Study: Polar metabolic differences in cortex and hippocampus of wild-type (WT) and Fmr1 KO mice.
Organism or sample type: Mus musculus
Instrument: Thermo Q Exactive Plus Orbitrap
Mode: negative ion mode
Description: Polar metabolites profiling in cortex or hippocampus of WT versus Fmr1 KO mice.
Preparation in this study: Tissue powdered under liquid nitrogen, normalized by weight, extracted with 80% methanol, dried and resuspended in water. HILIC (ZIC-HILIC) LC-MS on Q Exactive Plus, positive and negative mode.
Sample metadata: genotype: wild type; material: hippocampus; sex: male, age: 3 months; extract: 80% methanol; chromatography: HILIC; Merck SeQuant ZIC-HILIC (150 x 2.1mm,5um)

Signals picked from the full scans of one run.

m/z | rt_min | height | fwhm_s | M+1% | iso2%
146.071 | 12.08 | 7.9e4 | 6 | - | -
130.022 | 12.08 | 7.4e4 | 19 | - | -
93.008 | 12.08 | 7.1e4 | 16 | - | -
95.024 | 12.08 | 6.4e4 | 32 | - | -
228.089 | 12.08 | 6.0e4 | 4 | - | -
135.030 | 12.08 | 5.5e4 | 6 | - | -
136.862 | 12.08 | 5.4e4 | 25 | - | -
386.033 | 12.18 | 1.6e5 | 15 | 12 | 9
294.029 | 12.20 | 9.5e4 | 16 | 9 | -
252.924 | 12.20 | 6.9e4 | 29 | - | -
485.199 | 12.22 | 8.0e4 | 19 | - | -
208.934 | 12.22 | 6.9e4 | 23 | - | -
118.950 | 12.22 | 5.9e4 | 48 | - | -
174.946 | 12.25 | 2.5e5 | 71 | - | -
323.146 | 12.25 | 1.7e5 | 21 | - | -
312.891 | 12.25 | 5.3e4 | 24 | - | -
143.107 | 12.27 | 3.3e5 | 10 | - | -
234.913 | 12.27 | 1.0e5 | 54 | - | -
107.024 | 12.27 | 6.9e4 | 7 | - | -
147.067 | 12.27 | 5.0e4 | 7 | - | -
186.078 | 12.30 | 5.3e4 | 12 | - | -
216.928 | 12.35 | 1.2e5 | 73 | - | -
110.023 | 12.39 | 3.8e5 | 7 | - | -
189.003 | 12.42 | 1.2e5 | 17 | - | -
198.917 | 12.42 | 6.1e4 | 74 | - | -
232.924 | 12.42 | 5.0e4 | 62 | - | -
114.018 | 12.44 | 5.4e4 | 120 | - | -
265.057 | 12.45 | 2.2e5 | 28 | 9 | -
230.151 | 12.45 | 1.4e5 | 20 | - | -
143.107 | 12.47 | 3.3e5 | 26 | - | -
286.057 | 12.47 | 1.5e5 | 17 | 14 | -
319.064 | 12.47 | 1.3e5 | 16 | - | -
304.068 | 12.47 | 6.9e4 | 12 | - | -
313.186 | 12.47 | 8.7e4 | 21 | - | -
121.028 | 12.49 | 2.6e5 | 19 | - | -
146.045 | 12.49 | 1.9e5 | 107 | - | -
92.024 | 12.51 | 1.3e5 | 14 | - | -
130.050 | 12.51 | 1.1e5 | 149 | - | -
146.094 | 12.51 | 5.5e4 | 17 | - | -
244.166 | 12.52 | 1.2e5 | 22 | 13 | -
533.174 | 12.54 | 1.3e5 | 23 | - | -
185.090 | 12.56 | 9.5e4 | 23 | - | -
109.039 | 12.59 | 4.3e5 | 16 | - | -
132.056 | 12.59 | 3.4e5 | 17 | - | -
83.024 | 12.59 | 2.9e5 | 10 | - | -
81.044 | 12.59 | 8.3e4 | 17 | - | -
189.077 | 12.59 | 8.1e4 | 19 | - | -
160.051 | 12.59 | 8.0e4 | 16 | - | -
187.062 | 12.59 | 7.4e4 | 16 | - | -
137.034 | 12.59 | 7.3e4 | 13 | - | -
177.077 | 12.59 | 6.4e4 | 16 | - | -
86.023 | 12.59 | 5.8e4 | 14 | - | -
119.024 | 12.59 | 5.8e4 | 19 | - | -
146.035 | 12.59 | 5.5e4 | 12 | - | -
138.066 | 12.59 | 5.1e4 | 9 | - | -
201.077 | 12.59 | 5.1e4 | 19 | - | -
462.004 | 12.59 | 1.3e5 | 20 | 18 | -
320.082 | 12.59 | 1.1e5 | 18 | - | -
447.942 | 12.59 | 8.5e4 | 17 | - | -
216.051 | 12.61 | 4.5e5 | 19 | 9 | -
145.051 | 12.61 | 3.0e5 | 6 | - | -
172.061 | 12.61 | 2.2e5 | 17 | - | -
196.061 | 12.61 | 2.2e5 | 20 | - | -
122.035 | 12.61 | 2.1e5 | 7 | - | -
148.051 | 12.61 | 1.8e5 | 16 | - | -
91.029 | 12.61 | 1.6e5 | 14 | - | -
134.035 | 12.61 | 1.5e5 | 12 | - | -
163.062 | 12.61 | 1.5e5 | 10 | - | -
120.055 | 12.61 | 1.5e5 | 12 | - | -
157.051 | 12.61 | 1.4e5 | 12 | - | -
136.050 | 12.61 | 1.4e5 | 10 | - | -
121.051 | 12.61 | 1.4e5 | 16 | - | -
130.040 | 12.61 | 1.4e5 | 13 | - | -
118.040 | 12.61 | 1.3e5 | 17 | - | -
133.051 | 12.61 | 1.3e5 | 12 | - | -
131.035 | 12.61 | 1.3e5 | 7 | - | -
82.028 | 12.61 | 1.2e5 | 42 | - | -
107.024 | 12.61 | 1.1e5 | 6 | - | -
105.045 | 12.61 | 1.1e5 | 19 | - | -
175.062 | 12.61 | 1.0e5 | 10 | - | -
108.019 | 12.61 | 9.6e4 | 30 | - | -
162.066 | 12.61 | 9.1e4 | 12 | - | -
150.066 | 12.61 | 9.1e4 | 16 | - | -
95.024 | 12.61 | 9.0e4 | 7 | - | -
147.067 | 12.61 | 8.9e4 | 10 | - | -
358.018 | 12.61 | 8.5e4 | 18 | - | -
123.055 | 12.61 | 8.5e4 | 12 | - | -
186.078 | 12.61 | 8.4e4 | 12 | - | -
82.040 | 12.61 | 8.4e4 | 17 | - | -
424.036 | 12.61 | 8.4e4 | 13 | - | -
128.526 | 12.61 | 8.3e4 | 13 | - | -
124.050 | 12.61 | 7.9e4 | 17 | - | -
364.026 | 12.61 | 7.3e4 | 20 | 16 | -
125.034 | 12.61 | 7.3e4 | 7 | - | -
149.046 | 12.61 | 7.1e4 | 10 | - | -
173.046 | 12.61 | 6.8e4 | 13 | - | -
93.008 | 12.61 | 6.7e4 | 9 | - | -
133.040 | 12.61 | 6.3e4 | 12 | - | -
146.071 | 12.61 | 6.2e4 | 10 | - | -
202.073 | 12.61 | 5.7e4 | 16 | - | -
144.056 | 12.61 | 5.6e4 | 17 | - | -
198.078 | 12.61 | 5.4e4 | 16 | - | -
135.029 | 12.61 | 5.1e4 | 7 | - | -
685.096 | 12.61 | 6.7e4 | 14 | 22 | -
483.986 | 12.61 | 5.1e4 | 21 | - | -
159.526 | 12.63 | 1.9e5 | 16 | - | -
441.985 | 12.63 | 7.3e4 | 15 | - | -
444.942 | 12.63 | 5.8e4 | 13 | - | -
285.045 | 12.63 | 5.4e4 | 17 | - | -
441.943 | 12.63 | 5.1e4 | 16 | - | -
302.038 | 12.64 | 7.5e4 | 17 | - | -
440.021 | 12.66 | 1.9e5 | 19 | 13 | -
663.115 | 12.66 | 1.8e5 | 12 | 27 | -
302.034 | 12.66 | 7.6e4 | 19 | - | -
445.941 | 12.66 | 5.7e4 | 16 | - | -
284.041 | 12.66 | 3.9e5 | 19 | - | -
88.039 | 12.68 | 4.5e5 | 32 | - | -
320.078 | 12.68 | 8.4e4 | 18 | - | -
302.066 | 12.68 | 6.4e4 | 15 | - | -
502.014 | 12.69 | 5.2e4 | 19 | 26 | -
88.039 | 12.76 | 4.5e5 | 7 | - | -
90.026 | 12.76 | 1.7e5 | 10 | - | -
209.009 | 12.76 | 1.3e5 | 19 | - | -
129.091 | 12.83 | 3.2e5 | 6 | - | -
121.028 | 12.83 | 2.8e5 | 45 | - | -
145.050 | 12.83 | 1.4e5 | 6 | - | -
157.051 | 12.83 | 1.1e5 | 13 | - | -
130.040 | 12.83 | 1.1e5 | 15 | - | -
153.066 | 12.83 | 6.3e4 | 39 | - | -
160.051 | 12.83 | 6.1e4 | 6 | - | -
88.039 | 12.85 | 5.4e5 | 9 | - | -
143.107 | 12.90 | 3.1e5 | 4 | - | -
109.039 | 12.92 | 3.0e5 | 12 | - | -
145.050 | 12.92 | 1.9e5 | 14 | - | -
254.913 | 12.92 | 6.4e4 | 21 | - | -
202.073 | 12.92 | 5.3e4 | 13 | - | -
119.024 | 12.92 | 5.1e4 | 4 | - | -
87.007 | 12.95 | 1.5e5 | 17 | - | -
124.006 | 13.00 | 3.4e5 | 20 | - | -
143.107 | 13.00 | 3.4e5 | 7 | - | -
391.040 | 13.00 | 5.4e4 | 31 | - | -
132.029 | 13.02 | 1.7e5 | 107 | - | -
117.018 | 13.07 | 5.0e5 | 68 | - | -
116.070 | 13.07 | 2.3e5 | 19 | 9 | -
489.158 | 13.07 | 5.7e4 | 23 | - | -
293.063 | 13.10 | 2.6e5 | 30 | 9 | -
370.202 | 13.10 | 4.9e4 | 17 | - | -
195.086 | 13.12 | 3.1e5 | 33 | 11 | -
174.101 | 13.12 | 1.1e5 | 23 | - | -
619.305 | 13.12 | 8.4e4 | 17 | 25 | 5
156.077 | 13.14 | 2.4e5 | 23 | - | -
521.328 | 13.14 | 1.1e5 | 16 | 24 | -
347.216 | 13.15 | 1.1e5 | 18 | 12 | -
445.193 | 13.15 | 7.7e4 | 19 | 16 | -
369.198 | 13.17 | 3.9e5 | 19 | - | -
271.081 | 13.17 | 1.3e5 | 26 | - | -
110.999 | 13.17 | 4.9e4 | 104 | - | -
143.107 | 13.19 | 3.4e5 | 13 | - | -
178.059 | 13.19 | 2.0e5 | 30 | - | -
154.061 | 13.19 | 1.5e5 | 46 | - | -
391.180 | 13.19 | 5.4e4 | 23 | 21 | -
173.111 | 13.19 | 5.3e4 | 13 | - | -
109.039 | 13.21 | 4.9e5 | 9 | - | -
145.051 | 13.21 | 3.7e5 | 6 | - | -
83.024 | 13.21 | 3.1e5 | 9 | - | -
121.040 | 13.21 | 3.0e5 | 63 | - | -
122.035 | 13.21 | 2.6e5 | 7 | - | -
134.035 | 13.21 | 1.9e5 | 9 | - | -
92.024 | 13.21 | 1.8e5 | 9 | - | -
163.062 | 13.21 | 1.8e5 | 9 | - | -
136.050 | 13.21 | 1.8e5 | 7 | - | -
157.051 | 13.21 | 1.7e5 | 7 | - | -
133.051 | 13.21 | 1.6e5 | 7 | - | -
107.024 | 13.21 | 1.5e5 | 6 | - | -
118.040 | 13.21 | 1.4e5 | 9 | - | -
124.050 | 13.21 | 1.4e5 | 7 | - | -
150.066 | 13.21 | 1.3e5 | 9 | - | -
123.055 | 13.21 | 1.1e5 | 7 | - | -
175.062 | 13.21 | 1.1e5 | 9 | - | -
93.008 | 13.21 | 1.1e5 | 7 | - | -
186.078 | 13.21 | 1.1e5 | 9 | - | -
107.043 | 13.21 | 1.0e5 | 9 | - | -
147.067 | 13.21 | 1.0e5 | 6 | - | -
110.035 | 13.21 | 1.0e5 | 6 | - | -
81.044 | 13.21 | 9.9e4 | 10 | - | -
82.040 | 13.21 | 9.8e4 | 9 | - | -
162.066 | 13.21 | 9.7e4 | 9 | - | -
189.077 | 13.21 | 9.2e4 | 7 | - | -
160.051 | 13.21 | 8.5e4 | 6 | - | -
187.061 | 13.21 | 8.4e4 | 7 | - | -
80.964 | 13.21 | 8.1e4 | 80 | - | -
177.077 | 13.21 | 7.5e4 | 7 | - | -
173.046 | 13.21 | 7.2e4 | 7 | - | -
164.046 | 13.21 | 7.2e4 | 6 | - | -
202.073 | 13.21 | 7.0e4 | 9 | - | -
116.024 | 13.21 | 6.9e4 | 4 | - | -
152.046 | 13.21 | 6.8e4 | 6 | - | -
135.030 | 13.21 | 6.8e4 | 6 | - | -
133.040 | 13.21 | 6.5e4 | 6 | - | -
119.024 | 13.21 | 5.7e4 | 16 | - | -
